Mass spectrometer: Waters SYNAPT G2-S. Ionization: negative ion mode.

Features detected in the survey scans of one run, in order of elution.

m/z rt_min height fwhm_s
285.041 5.71 9.1e2 6
351.001 5.71 7.6e2 18
343.213 5.71 5.2e2 6
376.143 5.71 3.9e2 24
475.086 5.71 3.4e2 7
501.074 5.71 2.9e2 14
463.125 5.72 4.6e3 5
285.135 5.72 4.0e3 6
241.144 5.72 1.7e3 7
287.187 5.72 1.6e3 3
297.171 5.72 6.6e2 5
307.117 5.72 6.6e2 6
371.081 5.72 6.3e2 5
251.129 5.72 6.1e2 8
230.140 5.72 5.9e2 6
297.136 5.72 4.5e2 13
365.035 5.72 4.4e2 11
389.186 5.72 3.4e2 17
269.046 5.74 4.8e3 15
217.018 5.74 2.4e3 28
385.150 5.74 1.5e3 7
269.139 5.74 1.3e3 7
284.150 5.74 9.5e2 5
272.157 5.74 4.2e2 7
393.158 5.74 3.9e2 6
441.214 5.74 3.7e2 5
579.119 5.74 3.0e2 18
371.135 5.76 3.5e3 5
473.110 5.76 1.5e3 3
335.005 5.76 1.3e3 6
455.153 5.76 9.8e2 6
507.116 5.76 9.5e2 3
401.182 5.76 9.0e2 5
371.172 5.76 6.5e2 3
370.985 5.76 6.1e2 19
197.118 5.76 5.8e2 5
328.072 5.76 5.3e2 12
311.113 5.76 4.8e2 6
336.147 5.76 3.3e2 10
247.101 5.76 3.0e2 28
271.029 5.76 2.9e2 6
429.214 5.78 3.4e3 5
407.008 5.78 3.3e3 13
443.193 5.78 2.2e3 4
459.226 5.78 1.7e3 5
439.164 5.78 1.3e3 5
222.077 5.78 1.1e3 4
441.175 5.78 4.2e2 11
363.166 5.79 4.1e3 4
359.171 5.79 1.6e3 5
373.150 5.79 1.4e3 5
495.226 5.79 9.8e2 9
359.022 5.79 7.3e2 19
219.106 5.79 5.5e2 6
193.034 5.79 4.6e2 22
379.014 5.79 3.9e2 14
487.186 5.79 3.7e2 16
271.155 5.81 2.1e3 6
525.156 5.81 1.7e3 4
423.167 5.81 7.6e2 8
301.148 5.81 7.1e2 8
351.014 5.81 4.9e2 15
203.083 5.81 4.0e2 18
361.205 5.81 3.8e2 4
432.225 5.83 4.2e3 6
137.024 5.83 1.3e3 13
456.989 5.83 1.1e3 14
429.178 5.83 1.0e3 7
397.148 5.83 7.6e2 8
270.135 5.83 7.5e2 5
208.098 5.83 7.0e2 4
266.141 5.83 6.2e2 12
306.996 5.83 5.2e2 20
340.123 5.83 3.8e2 14
973.190 5.83 3.0e2 27
365.198 5.83 3.0e2 14
491.120 5.84 4.2e3 4
179.107 5.84 1.5e3 5
349.166 5.84 1.3e3 18
401.146 5.84 1.3e3 4
362.164 5.84 1.2e3 11
367.177 5.84 1.1e3 9
359.018 5.84 8.6e2 10
253.145 5.84 6.8e2 14
292.122 5.84 4.9e2 14
421.150 5.84 3.8e2 5
405.026 5.84 3.6e2 8
372.149 5.84 3.5e2 24
263.130 5.84 3.3e2 15
461.241 5.84 3.1e2 8
269.176 5.86 5.2e3 4
503.084 5.86 4.7e3 4
245.139 5.86 4.4e3 5
287.151 5.86 2.1e3 5
321.063 5.86 1.9e3 8
291.145 5.86 1.9e3 4
477.142 5.86 1.8e3 5
441.181 5.86 1.4e3 4
275.093 5.86 1.4e3 5
239.069 5.86 1.4e3 8
157.123 5.86 1.2e3 4
563.272 5.86 1.2e3 7
463.164 5.86 8.8e2 9
427.198 5.86 8.2e2 16
343.045 5.86 7.2e2 10
447.199 5.86 6.9e2 9
301.038 5.86 6.7e2 10
561.144 5.86 6.4e2 5
213.113 5.86 5.5e2 6
301.165 5.86 3.2e2 9
801.337 5.89 4.5e3 6
283.061 5.89 3.2e3 5
404.175 5.89 2.8e3 12
417.214 5.89 2.2e3 6
303.145 5.89 1.8e3 7
486.181 5.89 1.3e3 15
285.065 5.89 1.2e3 6
475.090 5.89 1.2e3 4
332.153 5.89 9.3e2 10
823.318 5.89 8.4e2 5
181.054 5.89 8.1e2 19
353.034 5.89 8.0e2 15
417.120 5.89 5.5e2 6
162.023 5.89 4.7e2 14
480.099 5.89 4.6e2 15
379.177 5.89 4.5e2 18
395.174 5.89 4.1e2 16
309.132 5.89 3.8e2 15
395.133 5.89 3.5e2 9
257.047 5.89 3.5e2 9
471.087 5.89 3.1e2 11
420.226 5.91 5.1e3 5
403.199 5.91 2.0e3 5
413.182 5.91 1.7e3 7
333.156 5.91 1.4e3 6
725.354 5.91 1.3e3 6
363.203 5.91 1.2e3 6
381.159 5.91 1.1e3 5
211.098 5.91 1.0e3 5
397.187 5.91 7.3e2 9
305.016 5.91 6.7e2 10
387.130 5.91 6.7e2 5
529.066 5.91 6.7e2 16
317.197 5.91 5.9e2 6
541.030 5.91 5.8e2 39
191.020 5.91 3.6e2 25
303.055 5.91 3.3e2 11
445.209 5.92 4.5e3 4
284.151 5.92 2.8e3 7
427.162 5.92 2.6e3 4
445.245 5.92 2.6e3 4
242.140 5.92 2.2e3 6
407.175 5.92 2.1e3 4
508.223 5.92 2.1e3 4
268.155 5.92 1.9e3 4
589.115 5.92 1.7e3 6
525.036 5.92 1.3e3 39
185.118 5.92 1.1e3 5
275.005 5.92 1.1e3 13
318.137 5.92 1.0e3 6
342.113 5.92 8.2e2 5
227.129 5.92 8.0e2 11
392.173 5.92 7.8e2 3
265.145 5.92 7.5e2 11
399.167 5.92 6.0e2 9
455.192 5.92 5.8e2 9
164.071 5.92 5.3e2 16
449.144 5.92 4.6e2 5
497.078 5.92 3.0e2 18
319.121 5.92 2.9e2 15
320.151 5.94 4.8e3 4
473.110 5.94 4.5e3 3
390.195 5.94 1.1e3 5
591.232 5.94 9.7e2 3
345.156 5.94 9.6e2 4
281.104 5.94 9.1e2 5
378.160 5.94 8.8e2 12
425.182 5.94 7.5e2 16
225.113 5.94 6.8e2 13
419.190 5.94 6.0e2 11
525.235 5.94 4.3e2 11
357.155 5.94 4.1e2 15
395.045 5.94 3.5e2 10
113.024 5.96 3.6e3 4
303.218 5.96 3.2e3 5
481.164 5.96 3.1e3 3
285.080 5.96 2.2e3 10
373.188 5.96 1.8e3 5
453.177 5.96 1.5e3 6
441.177 5.96 9.1e2 7
331.138 5.96 6.9e2 4
341.125 5.96 6.7e2 16
379.087 5.96 6.7e2 10
285.041 5.96 6.2e2 7
287.092 5.96 5.9e2 6
405.213 5.96 5.9e2 8
337.003 5.96 5.0e2 10
551.262 5.96 3.8e2 4
267.124 5.98 2.8e3 4
281.139 5.98 2.8e3 11
299.056 5.98 1.9e3 4
332.117 5.98 1.9e3 5
240.124 5.98 1.3e3 5
321.092 5.98 1.0e3 13
359.171 5.98 1.0e3 7
183.102 5.98 1.0e3 6
797.158 5.98 8.8e2 10
251.096 5.98 7.3e2 8
367.140 5.98 7.0e2 8
315.182 5.98 5.6e2 7
443.229 5.98 4.8e2 15
356.154 5.98 4.4e2 7
555.047 5.98 4.0e2 39
302.107 5.98 3.3e2 11
339.045 5.99 2.0e3 13
285.171 5.99 1.9e3 5
364.180 5.99 1.9e3 5
403.163 5.99 9.9e2 4
199.098 5.99 9.8e2 6
137.097 5.99 8.1e2 4
197.155 5.99 7.8e2 4
313.166 5.99 6.9e2 13
199.996 5.99 6.0e2 7
353.123 5.99 3.0e2 4
351.018 6.01 4.5e3 7
415.198 6.01 4.4e3 3
367.049 6.01 3.8e3 9
250.112 6.01 1.6e3 9
397.096 6.01 1.2e3 5
367.014 6.01 1.0e3 8
267.161 6.01 1.0e3 7
421.161 6.01 9.2e2 10
288.128 6.01 8.3e2 7
154.006 6.01 7.6e2 4
197.997 6.01 7.1e2 4
461.111 6.01 6.6e2 7
423.076 6.01 6.3e2 7
361.187 6.01 6.1e2 7
330.139 6.01 4.9e2 5
327.108 6.01 4.3e2 14
381.029 6.01 4.1e2 25
499.178 6.01 3.9e2 9
147.044 6.01 3.7e2 7
444.171 6.01 3.6e2 5
477.234 6.01 3.5e2 13
346.133 6.03 3.5e3 5
198.113 6.03 2.8e3 8
271.061 6.03 2.3e3 7
229.018 6.03 2.0e3 9
432.226 6.03 1.9e3 5
263.005 6.03 1.8e3 9
200.129 6.03 1.6e3 6
445.245 6.03 1.5e3 5
416.194 6.03 1.4e3 4
486.181 6.03 1.3e3 6
230.140 6.03 1.2e3 5
392.992 6.03 9.9e2 8
342.138 6.03 7.9e2 11
270.171 6.03 7.7e2 7
319.050 6.03 7.7e2 8
352.060 6.03 7.3e2 10
344.154 6.03 7.2e2 14
201.023 6.03 7.0e2 9
377.183 6.03 6.5e2 9
283.119 6.03 6.4e2 8
135.045 6.03 6.1e2 22
321.011 6.03 3.1e2 5
495.224 6.04 4.3e3 6
409.188 6.04 3.3e3 7
431.229 6.04 3.0e3 4
411.203 6.04 1.9e3 7
273.171 6.04 1.6e3 5
440.993 6.04 1.6e3 8
283.155 6.04 7.9e2 21
121.029 6.04 6.1e2 22
193.036 6.04 5.6e2 17
242.090 6.04 5.3e2 19
404.166 6.04 5.0e2 7
475.089 6.07 2.5e3 5
375.203 6.07 1.6e3 7
457.207 6.07 8.2e2 12
387.166 6.09 3.3e3 5
475.125 6.09 3.2e3 3
507.153 6.09 2.2e3 6
256.156 6.09 1.7e3 5
522.203 6.09 9.7e2 6
213.113 6.12 2.7e3 7
335.172 6.14 3.6e3 3
459.398 6.14 4.7e2 6
438.971 6.14 4.4e2 10
239.092 6.16 1.5e3 5
489.104 6.16 1.3e3 6
387.203 6.18 3.2e3 8
479.714 6.18 6.1e2 5
458.214 6.18 3.9e2 9
359.171 6.19 1.6e3 3
698.310 6.19 1.3e3 4
269.176 6.19 5.6e2 3
381.159 6.21 3.5e3 5
431.228 6.21 2.7e3 5
201.113 6.21 2.2e3 4
675.306 6.21 1.0e3 7
283.061 6.21 8.2e2 8
389.032 6.21 3.6e2 14
387.167 6.23 2.8e3 5
343.026 6.23 1.3e3 9
245.049 6.23 1.1e3 8
319.050 6.23 6.9e2 10
404.999 6.23 4.0e2 6
241.087 6.26 2.1e3 20
419.229 6.26 1.6e3 7
393.065 6.26 1.6e3 10
347.172 6.26 1.3e3 5
425.183 6.26 1.2e3 10
233.094 6.26 1.0e3 5
352.123 6.26 8.6e2 5
665.078 6.26 6.2e2 16
495.224 6.27 2.3e3 8
392.136 6.27 1.7e3 10
255.160 6.27 1.4e3 5
521.242 6.27 9.0e2 7
440.995 6.27 8.8e2 8
330.055 6.29 2.7e3 3
356.154 6.29 2.4e3 6
445.245 6.29 1.4e3 7
413.182 6.29 1.3e3 6
284.151 6.29 8.5e2 6
577.251 6.29 6.9e2 4
458.239 6.29 4.7e2 7
461.241 6.29 3.9e2 21
325.046 6.29 3.5e2 7
371.134 6.31 2.3e3 5
475.089 6.31 2.1e3 6
149.061 6.31 2.1e3 5
423.128 6.31 1.8e3 5
292.123 6.31 1.7e3 4
411.166 6.31 1.6e3 5
399.167 6.31 1.6e3 4
962.039 6.31 1.0e3 4
427.162 6.31 8.4e2 4
264.125 6.31 8.1e2 4
532.224 6.31 5.5e2 7
469.168 6.31 4.3e2 7
445.209 6.31 3.9e2 11
337.133 6.32 4.2e3 3
473.074 6.32 3.9e3 6
385.187 6.32 1.5e3 7
371.209 6.32 1.5e3 3
271.155 6.32 1.4e3 9
357.157 6.32 1.1e3 5
214.145 6.32 8.1e2 6
351.182 6.32 6.9e2 9
256.156 6.32 6.3e2 5
164.072 6.32 6.2e2 15
283.156 6.32 4.0e2 5
297.113 6.32 3.8e2 10
361.190 6.32 3.4e2 6
329.161 6.34 3.0e3 4
212.129 6.34 3.0e3 6
375.203 6.34 2.5e3 3
348.149 6.34 1.8e3 5
196.098 6.34 1.8e3 6
497.204 6.34 1.6e3 5
307.032 6.34 9.4e2 10
433.208 6.34 8.1e2 10
594.280 6.34 4.9e2 4
191.020 6.34 3.0e2 4
175.025 6.36 4.1e3 7
113.024 6.36 3.2e3 8
334.167 6.36 2.2e3 4
193.035 6.36 1.5e3 4
297.171 6.36 1.3e3 5
957.510 6.36 1.2e3 4
407.172 6.36 1.1e3 4
240.124 6.36 7.7e2 4
253.050 6.36 5.5e2 9
387.104 6.36 5.0e2 7
274.112 6.36 3.8e2 10
443.230 6.36 3.0e2 20
304.122 6.38 3.4e3 7
215.128 6.38 2.1e3 4
455.194 6.38 1.8e3 8
359.171 6.38 1.5e3 6
399.202 6.38 1.2e3 7
268.156 6.38 5.9e2 16
526.035 6.38 5.1e2 13
485.240 6.38 4.6e2 13
169.123 6.38 3.7e2 6
200.497 6.38 3.0e2 9
315.145 6.39 5.0e3 4
512.270 6.39 3.1e3 5
457.208 6.39 1.9e3 7
389.182 6.39 1.6e3 10
249.116 6.39 1.3e3 6
459.224 6.39 9.2e2 7
235.134 6.39 8.4e2 10
257.082 6.39 6.8e2 13
418.228 6.39 5.3e2 11
291.000 6.39 4.9e2 11
243.034 6.39 4.6e2 7
